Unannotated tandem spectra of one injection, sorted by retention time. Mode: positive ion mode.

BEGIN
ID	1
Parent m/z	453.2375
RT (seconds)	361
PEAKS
389.2159 <64>
386.7326 <49>
295.2224 <51>
295.0749 <73>
277.2172 <100>
271.1485 <47>
233.1919 <59>
210.1159 <53>
208.8591 <49>
189.0948 <49>
177.1103 <61>
165.0904 <61>
149.0594 <71>
119.0846 <66>
END

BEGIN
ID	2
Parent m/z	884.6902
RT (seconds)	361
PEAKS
881.3497 <38>
867.5730 <40>
661.2580 <28>
551.6893 <28>
447.3544 <28>
313.1583 <27>
277.2213 <46>
233.1897 <100>
229.1434 <33>
227.1379 <27>
177.1096 <28>
167.0845 <30>
163.1137 <49>
146.0983 <28>
END

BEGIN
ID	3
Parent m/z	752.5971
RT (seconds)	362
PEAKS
736.4946 <61>
735.4886 <100>
484.2319 <22>
454.7269 <29>
394.2071 <26>
365.1344 <27>
353.2219 <20>
277.2153 <29>
233.1909 <26>
133.0821 <19>
131.0742 <21>
121.0641 <22>
119.0841 <23>
117.0690 <22>
END

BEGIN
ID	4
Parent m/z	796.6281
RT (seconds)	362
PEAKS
794.8015 <34>
729.3922 <44>
643.7423 <34>
471.7703 <34>
437.2484 <34>
412.1511 <36>
407.2695 <34>
381.0516 <45>
365.1383 <33>
362.1268 <36>
257.1548 <33>
233.1897 <100>
175.0966 <33>
147.0763 <52>
END

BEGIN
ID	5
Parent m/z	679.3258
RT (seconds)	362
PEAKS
677.3332 <6>
676.3264 <7>
675.3153 <5>
506.2832 <5>
366.1400 <28>
365.1348 <100>
362.1280 <7>
338.1070 <10>
337.2045 <14>
337.1022 <36>
335.2199 <5>
320.2001 <5>
319.1953 <7>
181.0527 <6>
END

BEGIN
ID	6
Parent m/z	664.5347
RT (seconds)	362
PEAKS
649.4280 <23>
648.4424 <37>
647.4374 <93>
487.7080 <21>
366.1423 <33>
365.1370 <100>
362.6635 <20>
353.2194 <27>
323.2231 <22>
303.2253 <25>
277.2082 <29>
265.1671 <19>
233.1870 <48>
163.0735 <27>
END

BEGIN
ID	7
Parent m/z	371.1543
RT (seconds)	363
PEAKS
369.1172 <10>
359.0370 <7>
317.0086 <6>
316.0028 <6>
311.0586 <8>
309.0935 <7>
295.0421 <6>
293.0316 <7>
241.0116 <6>
191.0142 <6>
164.0761 <10>
163.0751 <100>
106.0368 <17>
105.0336 <92>
END

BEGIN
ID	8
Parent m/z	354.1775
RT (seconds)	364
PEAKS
340.2593 <11>
337.2258 <12>
303.0766 <15>
293.1131 <32>
263.0867 <23>
244.0811 <11>
181.0391 <11>
177.0857 <12>
173.0216 <16>
164.0760 <26>
163.0743 <44>
119.0520 <11>
105.0329 <100>
103.0269 <12>
END

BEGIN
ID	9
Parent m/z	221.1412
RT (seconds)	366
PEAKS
218.0637 <12>
215.0220 <33>
209.0658 <13>
209.0313 <9>
199.0383 <8>
198.0151 <8>
197.0146 <17>
179.0000 <43>
164.9813 <8>
163.0749 <27>
160.9889 <27>
117.0001 <15>
106.0357 <9>
105.0331 <100>
END

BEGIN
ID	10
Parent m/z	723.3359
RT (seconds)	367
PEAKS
384.1094 <3>
383.1106 <13>
382.1118 <22>
381.1089 <100>
379.1486 <2>
END

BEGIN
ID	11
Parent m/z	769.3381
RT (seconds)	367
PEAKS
749.4349 <8>
446.1192 <8>
445.1165 <30>
431.1082 <10>
428.1107 <31>
427.1058 <100>
421.2231 <10>
399.1091 <9>
215.0203 <10>
197.0113 <18>
178.9972 <11>
163.0750 <10>
105.0317 <17>
91.0579 <8>
END

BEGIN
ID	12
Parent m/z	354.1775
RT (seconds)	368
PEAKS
352.2116 <15>
335.2168 <16>
294.1264 <19>
293.1198 <62>
182.0301 <16>
163.0755 <100>
148.1140 <23>
119.0801 <19>
106.0373 <20>
105.0349 <77>
96.8815 <27>
END

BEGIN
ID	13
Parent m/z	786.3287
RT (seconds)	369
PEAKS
485.1290 <8>
463.1104 <32>
462.1060 <100>
445.0981 <19>
444.0959 <70>
409.3017 <9>
399.1072 <14>
381.0928 <12>
197.0078 <20>
179.0005 <19>
163.0767 <12>
160.9894 <14>
135.0447 <8>
105.0327 <16>
END

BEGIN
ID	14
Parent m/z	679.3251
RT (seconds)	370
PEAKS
368.1454 <3>
367.1429 <4>
366.1392 <25>
365.1357 <100>
338.1075 <9>
337.2062 <2>
337.1046 <49>
END

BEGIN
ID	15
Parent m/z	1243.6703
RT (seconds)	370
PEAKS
1184.5311 <45>
1183.5226 <65>
1125.5000 <43>
1124.4926 <42>
1123.4965 <100>
1063.4786 <74>
1004.4492 <48>
1003.4381 <58>
943.4116 <55>
883.4136 <50>
703.3417 <43>
501.2991 <44>
259.1457 <45>
225.1639 <42>
END

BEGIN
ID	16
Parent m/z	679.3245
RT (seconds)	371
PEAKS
367.1399 <6>
366.1398 <25>
365.1358 <100>
338.1079 <10>
337.1040 <44>
163.0726 <3>
END

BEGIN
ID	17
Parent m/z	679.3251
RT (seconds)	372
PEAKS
677.3568 <2>
367.1384 <3>
366.1390 <24>
365.1354 <100>
338.1099 <7>
337.2085 <2>
337.1044 <31>
END

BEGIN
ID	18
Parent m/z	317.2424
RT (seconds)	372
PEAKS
263.2361 <16>
245.2289 <12>
217.1958 <7>
180.0748 <7>
176.1505 <7>
164.9942 <7>
150.0627 <20>
149.0588 <100>
135.1073 <7>
119.0830 <7>
106.0358 <10>
105.0336 <38>
99.0819 <7>
91.0523 <6>
END

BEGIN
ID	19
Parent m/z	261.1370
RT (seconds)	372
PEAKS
259.1208 <55>
245.2252 <100>
241.1393 <49>
241.1116 <41>
226.0840 <45>
207.1702 <53>
207.1473 <41>
185.1391 <59>
173.0819 <43>
165.0939 <45>
161.1324 <43>
151.1493 <43>
149.1322 <39>
141.1236 <67>
END

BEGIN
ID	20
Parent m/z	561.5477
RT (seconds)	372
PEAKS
559.3658 <54>
454.2564 <49>
367.7643 <42>
365.1282 <49>
289.2204 <38>
267.1626 <54>
235.2083 <42>
185.1364 <38>
175.1097 <38>
173.1290 <46>
149.0594 <91>
119.0825 <100>
95.0877 <61>
95.0509 <39>
END

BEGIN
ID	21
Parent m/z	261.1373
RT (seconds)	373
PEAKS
259.1257 <51>
245.2259 <84>
223.1845 <62>
223.1043 <51>
217.1986 <62>
197.1469 <57>
161.1327 <54>
149.1273 <59>
133.0992 <57>
131.0865 <65>
123.1169 <100>
121.1000 <68>
105.0679 <54>
95.0877 <51>
END

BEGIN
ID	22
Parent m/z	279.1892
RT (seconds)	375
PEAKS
277.2173 <2>
277.1760 <4>
259.1192 <3>
223.0961 <3>
195.1670 <2>
175.1488 <3>
150.0261 <11>
149.0224 <100>
143.0193 <3>
125.0991 <3>
123.1178 <4>
122.0343 <4>
121.0282 <18>
93.0303 <3>
END

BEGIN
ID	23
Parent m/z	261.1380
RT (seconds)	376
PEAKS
259.0935 <81>
245.2254 <85>
227.1642 <73>
207.1396 <92>
177.1571 <77>
167.1488 <96>
151.0734 <77>
139.0786 <54>
123.1200 <73>
95.0876 <100>
END

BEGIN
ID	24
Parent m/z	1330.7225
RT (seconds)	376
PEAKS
1327.6591 <43>
1271.5969 <49>
1270.5677 <58>
1269.5564 <97>
1211.5083 <100>
1210.5363 <51>
1209.5322 <78>
1149.5063 <41>
1089.4736 <57>
1029.4851 <52>
528.3033 <44>
303.1765 <53>
299.1809 <45>
209.1300 <41>
END

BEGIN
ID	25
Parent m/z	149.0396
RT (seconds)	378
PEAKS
129.0434 <4>
122.0312 <3>
121.0284 <100>
106.0360 <5>
106.0045 <4>
105.0332 <23>
96.9598 <3>
END

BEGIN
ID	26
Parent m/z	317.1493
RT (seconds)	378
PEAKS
307.1427 <6>
301.1428 <16>
298.1398 <6>
280.2350 <6>
279.0576 <9>
277.0236 <7>
266.1397 <7>
260.0464 <6>
215.0210 <6>
172.1127 <5>
150.0629 <15>
149.1345 <6>
149.0587 <100>
105.0333 <28>
END

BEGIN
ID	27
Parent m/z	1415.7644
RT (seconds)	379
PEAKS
1412.7124 <31>
1411.6711 <31>
1358.5826 <28>
1357.5845 <56>
1356.5863 <100>
1355.5817 <82>
1298.5770 <39>
1296.5591 <81>
1295.5510 <59>
1237.5415 <45>
1236.5380 <42>
1235.5553 <68>
1115.4883 <34>
297.1599 <35>
END

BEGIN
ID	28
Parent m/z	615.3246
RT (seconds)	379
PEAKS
613.4187 <12>
613.3635 <7>
612.4615 <15>
595.4056 <12>
553.3625 <9>
427.2593 <9>
409.2599 <13>
407.2955 <8>
398.2322 <9>
365.1284 <8>
338.1089 <15>
337.1045 <100>
319.2299 <10>
317.2105 <7>
END

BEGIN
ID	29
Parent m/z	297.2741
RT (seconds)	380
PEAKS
280.2319 <16>
279.2328 <75>
233.2277 <13>
209.1512 <16>
170.1269 <14>
169.1222 <100>
153.1300 <10>
149.1317 <10>
135.1157 <16>
127.1122 <11>
123.1167 <18>
121.1007 <10>
109.1018 <10>
107.0842 <13>
END

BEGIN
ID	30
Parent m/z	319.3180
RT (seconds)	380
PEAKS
317.2079 <100>
301.0930 <24>
265.2456 <22>
263.0812 <28>
257.2474 <22>
197.1945 <23>
174.1324 <26>
152.0404 <22>
151.0972 <26>
151.0639 <22>
140.9772 <22>
133.0850 <24>
106.0415 <28>
91.0524 <23>
END

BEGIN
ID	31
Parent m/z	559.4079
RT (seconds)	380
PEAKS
542.3460 <30>
541.3365 <87>
417.2445 <27>
415.2321 <67>
398.2227 <22>
397.2202 <100>
372.2447 <33>
371.2420 <81>
365.1562 <20>
267.1562 <18>
262.1076 <25>
261.1126 <21>
227.1276 <69>
125.0967 <20>
END

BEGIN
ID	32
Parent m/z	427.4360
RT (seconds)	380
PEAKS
412.2359 <3>
328.2756 <3>
326.3346 <10>
325.3275 <24>
324.3256 <100>
324.2499 <4>
324.2248 <3>
323.3483 <3>
289.2104 <3>
265.2132 <3>
203.1833 <3>
190.1174 <3>
187.1057 <3>
115.0535 <3>
END

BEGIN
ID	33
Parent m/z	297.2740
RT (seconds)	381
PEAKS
280.2378 <20>
279.2321 <100>
261.2224 <18>
251.2344 <28>
233.2253 <20>
209.1530 <15>
169.1212 <84>
161.1327 <14>
153.1261 <26>
149.1322 <14>
135.1165 <14>
127.1115 <18>
123.1158 <29>
109.1008 <32>
END

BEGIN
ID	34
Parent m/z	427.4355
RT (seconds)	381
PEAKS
410.3234 <8>
383.2397 <7>
325.3261 <39>
324.3267 <100>
322.1552 <7>
270.0431 <6>
242.1035 <7>
225.0896 <7>
221.1310 <7>
203.1038 <7>
166.0916 <8>
138.0535 <7>
133.0973 <7>
116.9980 <6>
END

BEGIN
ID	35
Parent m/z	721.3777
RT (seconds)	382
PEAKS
705.4693 <10>
498.2090 <5>
419.1875 <6>
382.1677 <5>
380.1536 <33>
379.1510 <100>
366.1372 <11>
365.1346 <87>
291.1913 <7>
247.2088 <9>
227.1262 <5>
178.0978 <8>
133.0835 <10>
124.9990 <6>
END

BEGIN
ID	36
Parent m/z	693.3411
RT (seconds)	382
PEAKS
691.4109 <17>
691.3749 <9>
690.4769 <8>
577.3807 <8>
381.1141 <10>
380.1566 <47>
379.1514 <100>
339.1145 <8>
338.1056 <15>
337.1031 <38>
234.0813 <8>
175.0964 <9>
119.0455 <7>
109.0994 <7>
END

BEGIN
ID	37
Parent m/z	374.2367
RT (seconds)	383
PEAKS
372.3464 <9>
371.3300 <7>
352.1299 <7>
337.3025 <7>
257.0972 <7>
211.1322 <6>
189.1124 <7>
178.0914 <11>
177.0899 <100>
164.0771 <12>
163.0751 <65>
119.0488 <21>
105.0321 <26>
80.9097 <6>
END

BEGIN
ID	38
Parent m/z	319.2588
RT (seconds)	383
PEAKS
317.2027 <100>
312.1809 <60>
272.8929 <44>
265.2583 <29>
225.1133 <56>
221.1516 <56>
161.0670 <44>
150.0663 <42>
149.0617 <91>
END

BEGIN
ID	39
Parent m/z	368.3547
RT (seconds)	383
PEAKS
366.1389 <100>
365.1381 <10>
346.2118 <9>
345.2035 <13>
340.6996 <8>
327.1926 <16>
307.2640 <18>
291.1745 <9>
283.9059 <9>
278.1467 <8>
196.0819 <8>
183.0995 <8>
159.1124 <9>
106.0856 <32>
END

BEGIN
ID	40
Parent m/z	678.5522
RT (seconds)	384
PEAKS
675.3980 <5>
662.4543 <8>
661.4559 <11>
381.1577 <5>
380.1586 <7>
379.1518 <21>
366.1363 <25>
365.1363 <100>
338.1044 <16>
337.1062 <75>
247.2053 <5>
158.9971 <4>
119.0868 <8>
113.0617 <7>
END

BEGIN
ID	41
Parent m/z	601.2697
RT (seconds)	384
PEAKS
593.9207 <45>
423.1947 <23>
417.2484 <21>
366.1396 <45>
365.7768 <29>
365.1376 <100>
327.1417 <22>
321.2423 <20>
277.8087 <21>
261.1074 <32>
259.0841 <20>
221.1357 <25>
133.0836 <25>
123.1146 <20>
END

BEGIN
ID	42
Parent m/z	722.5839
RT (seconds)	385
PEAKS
706.4905 <14>
705.4742 <24>
649.4297 <11>
618.6039 <10>
381.1512 <10>
380.1553 <47>
379.1507 <100>
366.1382 <22>
365.1356 <49>
291.2328 <15>
247.2067 <10>
184.0718 <28>
136.0820 <10>
121.0639 <13>
END

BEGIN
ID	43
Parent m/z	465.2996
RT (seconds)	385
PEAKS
463.3784 <5>
463.2977 <16>
451.3611 <5>
428.0717 <5>
424.1892 <5>
387.2968 <6>
386.2958 <13>
385.2925 <100>
373.7171 <6>
362.2225 <5>
340.7439 <5>
221.1385 <4>
210.1195 <4>
177.1176 <6>
END

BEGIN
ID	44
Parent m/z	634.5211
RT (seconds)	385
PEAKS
619.4263 <15>
618.4299 <31>
617.4266 <81>
338.1084 <23>
337.1047 <100>
319.2259 <11>
309.1865 <11>
291.2459 <13>
247.2067 <14>
221.1426 <16>
188.1023 <12>
177.1110 <14>
121.0650 <12>
118.0766 <17>
END

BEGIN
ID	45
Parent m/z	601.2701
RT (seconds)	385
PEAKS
594.9369 <11>
593.9225 <23>
452.7531 <11>
440.3897 <16>
384.7668 <12>
366.1392 <23>
365.1333 <100>
306.1460 <11>
261.1112 <50>
244.1557 <11>
222.8223 <11>
177.1096 <19>
155.0905 <11>
133.0869 <14>
END

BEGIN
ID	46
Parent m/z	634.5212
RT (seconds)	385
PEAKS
619.4315 <22>
618.4240 <36>
617.4263 <100>
553.3012 <13>
491.2877 <16>
355.8557 <13>
337.1026 <35>
315.2870 <13>
291.2339 <20>
247.2054 <15>
221.1365 <18>
147.0788 <14>
133.0863 <18>
121.0642 <15>
END

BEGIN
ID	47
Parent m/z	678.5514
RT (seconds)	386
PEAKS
662.4539 <6>
661.4516 <13>
492.2319 <3>
471.3499 <5>
367.1359 <7>
366.1394 <16>
365.2252 <3>
365.1370 <100>
338.1093 <14>
337.1053 <63>
265.1660 <4>
133.0890 <3>
121.1019 <3>
107.0820 <6>
END

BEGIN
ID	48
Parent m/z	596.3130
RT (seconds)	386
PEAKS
594.3488 <20>
510.2785 <19>
509.2768 <18>
369.1317 <30>
341.0989 <83>
221.1408 <19>
194.0912 <24>
193.0895 <34>
177.1155 <19>
163.0758 <100>
155.0632 <18>
149.0586 <85>
133.0888 <22>
105.0324 <63>
END

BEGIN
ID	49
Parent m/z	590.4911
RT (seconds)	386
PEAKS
588.3790 <14>
575.3981 <18>
574.4004 <40>
573.3983 <100>
560.8451 <14>
447.2592 <18>
335.2561 <16>
327.1524 <12>
291.2358 <17>
247.2039 <29>
179.1049 <15>
177.1214 <17>
149.0950 <13>
133.0846 <16>
END

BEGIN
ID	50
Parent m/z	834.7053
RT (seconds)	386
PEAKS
832.5946 <91>
818.6101 <79>
669.2164 <53>
651.5999 <49>
635.3403 <51>
616.6223 <57>
557.3167 <55>
539.2588 <57>
525.3029 <49>
303.1697 <49>
275.1935 <51>
206.1204 <51>
177.1140 <100>
129.0729 <47>
END

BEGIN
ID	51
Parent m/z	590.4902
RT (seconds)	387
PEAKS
576.3943 <7>
575.3975 <14>
574.4030 <42>
573.3999 <100>
569.3210 <7>
447.2573 <25>
335.2610 <11>
291.2278 <15>
221.1394 <11>
177.1115 <12>
175.0941 <7>
133.0856 <11>
127.1488 <8>
121.0631 <13>
END

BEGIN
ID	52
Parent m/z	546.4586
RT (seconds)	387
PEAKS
530.3760 <48>
529.3734 <100>
525.2779 <9>
404.2350 <10>
403.2306 <51>
337.1033 <15>
335.2570 <9>
315.1868 <9>
291.2315 <15>
219.1249 <10>
177.1133 <25>
133.0864 <16>
127.1443 <10>
121.0639 <11>
END

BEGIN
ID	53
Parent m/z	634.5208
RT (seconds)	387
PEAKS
632.3449 <25>
618.4203 <35>
617.4247 <100>
515.2513 <21>
355.1808 <24>
337.1058 <44>
315.2843 <24>
247.2121 <27>
232.1264 <21>
223.0775 <20>
213.0751 <21>
177.1082 <29>
133.0851 <29>
121.0636 <32>
END

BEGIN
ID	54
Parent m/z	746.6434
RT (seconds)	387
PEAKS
744.5453 <100>
729.5358 <66>
728.4952 <21>
727.5262 <22>
714.9659 <23>
685.5131 <24>
530.2519 <21>
409.2939 <21>
409.2296 <19>
335.1916 <21>
301.0305 <19>
221.1378 <23>
133.0849 <44>
131.0738 <21>
END

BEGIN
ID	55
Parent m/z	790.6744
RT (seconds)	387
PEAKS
788.5740 <80>
788.4776 <44>
774.5679 <46>
773.5649 <98>
581.7922 <53>
545.1334 <44>
325.1846 <42>
294.6895 <47>
265.1633 <69>
261.1682 <46>
149.0665 <42>
133.0949 <49>
121.1021 <100>
93.0744 <41>
END

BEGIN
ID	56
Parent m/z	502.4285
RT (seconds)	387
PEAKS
488.3415 <8>
486.3514 <31>
485.3452 <100>
406.2386 <9>
360.2125 <8>
359.2068 <28>
335.2539 <8>
291.2359 <12>
261.1104 <7>
253.1396 <8>
221.1390 <7>
177.1116 <6>
133.0848 <25>
121.0666 <8>
END

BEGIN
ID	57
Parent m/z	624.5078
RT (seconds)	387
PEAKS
622.8992 <62>
622.3964 <100>
621.3657 <44>
616.4293 <27>
594.9255 <28>
594.0481 <26>
467.2637 <38>
452.2523 <25>
337.1037 <33>
293.1829 <26>
284.2075 <25>
155.1424 <24>
143.1025 <24>
133.0868 <25>
END

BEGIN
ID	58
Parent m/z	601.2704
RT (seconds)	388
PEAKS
598.3996 <27>
596.3895 <27>
594.9109 <26>
594.4216 <34>
593.9124 <32>
366.1367 <28>
365.1354 <100>
315.2934 <20>
261.1093 <18>
233.0761 <17>
177.1119 <21>
163.0747 <18>
133.0865 <32>
105.0326 <27>
END

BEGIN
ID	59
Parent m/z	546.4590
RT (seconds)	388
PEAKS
530.3796 <26>
529.3718 <100>
404.2320 <18>
403.2305 <34>
337.1031 <33>
336.2544 <10>
335.2581 <9>
291.2331 <12>
247.2063 <11>
177.1130 <26>
167.1001 <9>
149.1305 <11>
133.0871 <18>
121.0646 <17>
END

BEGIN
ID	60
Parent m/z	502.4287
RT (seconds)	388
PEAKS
487.3478 <19>
486.3489 <33>
485.3442 <100>
408.3326 <11>
407.3394 <41>
360.2104 <23>
359.2045 <90>
291.2299 <19>
271.1494 <12>
177.1121 <12>
165.0917 <28>
134.0877 <11>
133.0855 <35>
121.0643 <20>
END

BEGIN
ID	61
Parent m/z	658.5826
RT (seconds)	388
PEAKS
656.4932 <94>
643.4935 <27>
642.4874 <61>
641.4841 <100>
639.4632 <33>
510.2803 <18>
459.2794 <45>
409.8734 <20>
366.1423 <30>
365.1364 <100>
181.1837 <17>
177.1106 <80>
151.1126 <17>
133.0852 <34>
END

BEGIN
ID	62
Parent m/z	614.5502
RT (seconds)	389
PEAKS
612.4677 <78>
599.4709 <22>
598.4621 <60>
597.4589 <100>
595.4379 <17>
491.4022 <15>
415.2568 <19>
337.1025 <16>
320.2276 <17>
319.2244 <26>
265.1688 <22>
221.1383 <31>
141.0882 <22>
133.0844 <29>
END

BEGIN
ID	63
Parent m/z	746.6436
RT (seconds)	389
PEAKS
744.5493 <100>
730.5490 <20>
729.5293 <84>
709.4630 <27>
547.3450 <27>
484.3668 <20>
483.3640 <26>
401.1762 <21>
365.1368 <22>
309.1829 <24>
245.1355 <19>
177.1125 <20>
133.0847 <46>
117.0948 <19>
END

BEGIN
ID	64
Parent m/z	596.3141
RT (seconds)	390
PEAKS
399.1410 <15>
370.1351 <8>
369.1360 <19>
342.1051 <10>
341.1018 <55>
221.1171 <21>
194.0875 <7>
193.0865 <38>
177.1120 <5>
164.0779 <9>
163.0758 <89>
150.0623 <17>
149.0594 <100>
105.0329 <51>
END

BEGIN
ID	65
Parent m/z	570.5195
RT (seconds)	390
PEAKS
568.4418 <30>
554.4346 <25>
553.4312 <100>
552.4162 <16>
551.4186 <23>
372.2340 <13>
371.2290 <47>
271.2577 <19>
265.1684 <21>
251.0792 <12>
221.1407 <12>
183.2072 <20>
177.1118 <22>
133.0855 <26>
END

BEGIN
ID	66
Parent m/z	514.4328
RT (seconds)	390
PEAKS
512.8268 <45>
512.3218 <41>
509.3354 <14>
508.8427 <16>
508.3443 <30>
506.8682 <26>
506.3627 <48>
505.8625 <100>
495.3254 <14>
414.7573 <44>
227.1256 <17>
177.1110 <19>
134.0868 <13>
133.0840 <13>
END

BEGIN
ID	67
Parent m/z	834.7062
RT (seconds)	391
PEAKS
818.5876 <34>
817.5811 <100>
676.3539 <43>
663.3765 <34>
639.2957 <33>
489.2767 <33>
473.3651 <36>
415.2567 <33>
340.0836 <36>
269.0875 <33>
265.1609 <59>
224.1450 <49>
197.1386 <36>
129.0684 <36>
END

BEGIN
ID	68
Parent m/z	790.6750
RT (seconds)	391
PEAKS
788.5738 <57>
775.5681 <32>
774.5564 <51>
773.5581 <100>
612.3148 <19>
568.8041 <20>
441.2776 <35>
406.2187 <19>
390.2892 <19>
320.7862 <20>
315.2904 <25>
221.1445 <21>
177.1144 <36>
133.0860 <30>
END

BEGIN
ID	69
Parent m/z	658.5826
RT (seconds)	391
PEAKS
656.4946 <39>
642.4867 <56>
641.4858 <100>
459.2762 <12>
403.2069 <12>
353.2203 <17>
315.2882 <19>
309.1867 <24>
271.2589 <14>
265.1667 <14>
221.1349 <23>
199.1254 <12>
177.1097 <31>
133.0848 <32>
END

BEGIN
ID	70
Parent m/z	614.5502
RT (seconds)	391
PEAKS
612.4687 <26>
599.4600 <9>
598.4624 <44>
597.4582 <100>
595.4436 <24>
524.8270 <10>
415.2561 <22>
309.1915 <9>
271.2653 <9>
265.1570 <11>
243.1486 <10>
221.1360 <8>
177.1124 <23>
133.0861 <10>
END

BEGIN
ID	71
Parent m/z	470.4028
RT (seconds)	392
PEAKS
468.7958 <15>
468.3889 <12>
468.2940 <19>
464.8174 <18>
464.3152 <32>
462.8390 <11>
462.3393 <39>
461.8360 <100>
451.3616 <7>
373.2095 <10>
371.2341 <8>
370.7339 <12>
362.2233 <8>
133.0855 <19>
END

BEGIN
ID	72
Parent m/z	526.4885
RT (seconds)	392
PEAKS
524.4184 <15>
510.4048 <36>
509.4066 <100>
508.3933 <14>
507.3866 <20>
328.2076 <10>
327.2017 <35>
271.2589 <12>
265.1620 <15>
245.1318 <10>
221.1402 <12>
177.1093 <11>
133.0863 <21>
121.0671 <12>
END

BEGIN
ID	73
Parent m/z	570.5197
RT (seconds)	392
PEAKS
568.4389 <29>
554.4346 <59>
553.4296 <100>
552.4153 <11>
551.4145 <23>
472.2833 <11>
372.2306 <13>
371.2266 <32>
353.2216 <11>
315.2881 <9>
233.0696 <18>
221.1385 <17>
177.1104 <18>
133.0859 <18>
END

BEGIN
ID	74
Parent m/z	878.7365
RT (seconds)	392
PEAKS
862.6141 <67>
861.6132 <100>
805.5994 <27>
689.6605 <32>
672.8164 <28>
637.3314 <28>
541.3091 <26>
359.8952 <27>
353.2128 <52>
309.1924 <27>
189.1344 <26>
177.1151 <32>
168.0910 <27>
134.0937 <30>
END

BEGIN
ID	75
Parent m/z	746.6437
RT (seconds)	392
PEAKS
744.5457 <32>
730.5392 <39>
729.5339 <100>
484.3728 <44>
483.3697 <31>
477.2878 <16>
415.2376 <22>
271.2575 <19>
265.1612 <15>
227.1310 <21>
221.1373 <19>
177.1188 <37>
133.0868 <23>
111.1196 <16>
END

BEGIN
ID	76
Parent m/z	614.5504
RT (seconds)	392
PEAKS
612.4704 <32>
599.4603 <22>
598.4630 <34>
597.4588 <100>
595.4352 <18>
553.4289 <18>
503.3168 <16>
415.2526 <30>
337.1036 <16>
323.2408 <15>
315.2895 <16>
183.2071 <15>
177.1152 <20>
133.0851 <31>
END

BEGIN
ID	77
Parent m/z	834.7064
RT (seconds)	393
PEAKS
832.5659 <19>
820.5918 <26>
818.5974 <64>
817.5920 <100>
528.9024 <16>
487.5717 <16>
427.1478 <22>
365.1365 <17>
353.2102 <16>
343.1519 <19>
265.1628 <18>
177.1118 <48>
133.0854 <25>
117.0914 <23>
END

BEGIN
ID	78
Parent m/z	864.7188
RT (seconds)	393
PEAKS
862.6240 <60>
861.6195 <57>
848.5966 <39>
847.5948 <100>
795.5580 <63>
591.2846 <48>
299.2224 <39>
263.1868 <40>
257.2472 <39>
245.1540 <58>
179.0820 <42>
177.1100 <81>
161.1178 <37>
133.0873 <90>
END

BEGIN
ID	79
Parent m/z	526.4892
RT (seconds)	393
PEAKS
511.4116 <13>
510.4066 <37>
509.4043 <100>
508.3967 <9>
507.3956 <15>
507.3631 <8>
494.3122 <11>
328.2021 <13>
327.2019 <45>
315.2870 <9>
221.1365 <21>
177.1121 <30>
133.0841 <28>
113.1337 <9>
END

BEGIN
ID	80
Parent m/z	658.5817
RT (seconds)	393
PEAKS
656.4918 <31>
643.4894 <13>
642.4813 <56>
641.4836 <100>
482.3848 <29>
459.2805 <18>
441.2618 <18>
371.2267 <16>
309.1932 <15>
283.1717 <14>
271.2586 <20>
221.1363 <21>
177.1109 <17>
133.0874 <38>
END

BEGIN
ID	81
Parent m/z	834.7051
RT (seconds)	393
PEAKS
831.4456 <18>
818.5960 <63>
817.5906 <100>
691.4316 <18>
485.2966 <25>
427.1542 <24>
353.2192 <20>
315.2906 <29>
271.2598 <17>
265.1224 <25>
231.1340 <23>
183.2104 <17>
133.0847 <35>
121.0628 <29>
END

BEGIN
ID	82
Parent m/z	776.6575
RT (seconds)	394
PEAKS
774.5682 <61>
773.5682 <75>
761.5601 <30>
760.5562 <45>
759.5495 <100>
591.3605 <66>
451.3639 <21>
397.2491 <24>
353.2174 <28>
257.2428 <36>
221.1414 <23>
177.1106 <69>
133.0857 <83>
117.0912 <21>
END

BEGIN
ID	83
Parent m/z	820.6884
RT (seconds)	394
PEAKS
818.5902 <73>
817.5865 <100>
804.5663 <43>
803.5759 <36>
309.1957 <39>
257.2403 <33>
227.2352 <36>
221.1357 <28>
177.1140 <44>
175.0939 <34>
149.1006 <29>
137.1309 <26>
133.0843 <60>
105.0333 <28>
END

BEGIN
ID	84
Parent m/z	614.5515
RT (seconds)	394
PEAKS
612.4668 <18>
599.4600 <8>
598.4633 <44>
597.4568 <100>
415.2542 <20>
327.1982 <7>
315.2915 <8>
309.1907 <8>
283.1791 <7>
271.2615 <14>
265.1643 <9>
221.1376 <12>
177.1114 <20>
133.0858 <20>
END

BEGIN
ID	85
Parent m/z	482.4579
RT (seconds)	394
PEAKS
480.3867 <5>
467.3848 <8>
466.3822 <19>
465.3790 <100>
464.3574 <7>
463.3596 <9>
384.7357 <6>
315.2898 <8>
284.1768 <9>
283.1745 <34>
221.1357 <9>
199.1244 <5>
177.1129 <27>
133.0873 <17>
END

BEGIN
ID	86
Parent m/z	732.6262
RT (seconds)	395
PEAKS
730.5422 <53>
729.5363 <80>
716.5218 <39>
715.5213 <100>
547.3308 <16>
441.2708 <18>
301.2725 <40>
271.2600 <16>
257.2481 <20>
221.1386 <22>
183.2085 <16>
177.1129 <67>
133.0859 <47>
117.0927 <17>
END

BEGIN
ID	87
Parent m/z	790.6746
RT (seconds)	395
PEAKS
775.5590 <13>
774.5673 <39>
773.5604 <100>
707.4983 <13>
591.3680 <12>
542.9261 <12>
397.2431 <13>
315.2835 <14>
271.2621 <14>
265.1612 <11>
221.1399 <25>
177.1115 <18>
175.0945 <11>
133.0859 <30>
END

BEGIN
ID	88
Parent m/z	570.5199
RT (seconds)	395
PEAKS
568.4454 <6>
555.4379 <7>
554.4337 <51>
553.4308 <100>
538.8420 <6>
371.2252 <30>
342.7689 <5>
327.2039 <7>
315.2882 <19>
271.2645 <6>
265.1631 <9>
221.1371 <24>
177.1113 <22>
133.0850 <26>
END

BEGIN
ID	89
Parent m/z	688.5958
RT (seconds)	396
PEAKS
686.2735 <48>
685.2673 <43>
672.2562 <40>
671.2534 <100>
503.1271 <35>
353.0932 <21>
309.0778 <14>
301.1664 <15>
265.0682 <16>
257.1541 <19>
221.0579 <27>
219.0430 <14>
177.0479 <27>
133.0388 <26>
END

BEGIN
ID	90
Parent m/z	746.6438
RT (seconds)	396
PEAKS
730.2795 <30>
729.2755 <100>
547.1358 <15>
353.0897 <16>
336.9820 <15>
315.1756 <20>
309.0788 <21>
271.1588 <13>
265.0710 <28>
221.0607 <16>
183.1417 <13>
177.0484 <44>
161.0621 <15>
133.0388 <24>
END

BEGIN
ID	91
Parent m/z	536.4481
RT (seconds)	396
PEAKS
533.2010 <22>
530.6658 <23>
530.1665 <40>
528.6943 <34>
528.1878 <94>
527.6891 <100>
439.0833 <13>
437.1203 <20>
221.0622 <11>
178.0550 <10>
161.0502 <12>
134.0412 <10>
133.0386 <41>
102.0308 <14>
END

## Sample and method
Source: Homo sapiens
Instrument: maXis
Preparation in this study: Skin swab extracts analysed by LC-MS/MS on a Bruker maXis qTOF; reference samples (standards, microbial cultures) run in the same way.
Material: skin swab
Title: Topobiographical molecular analysis of human skin
Repository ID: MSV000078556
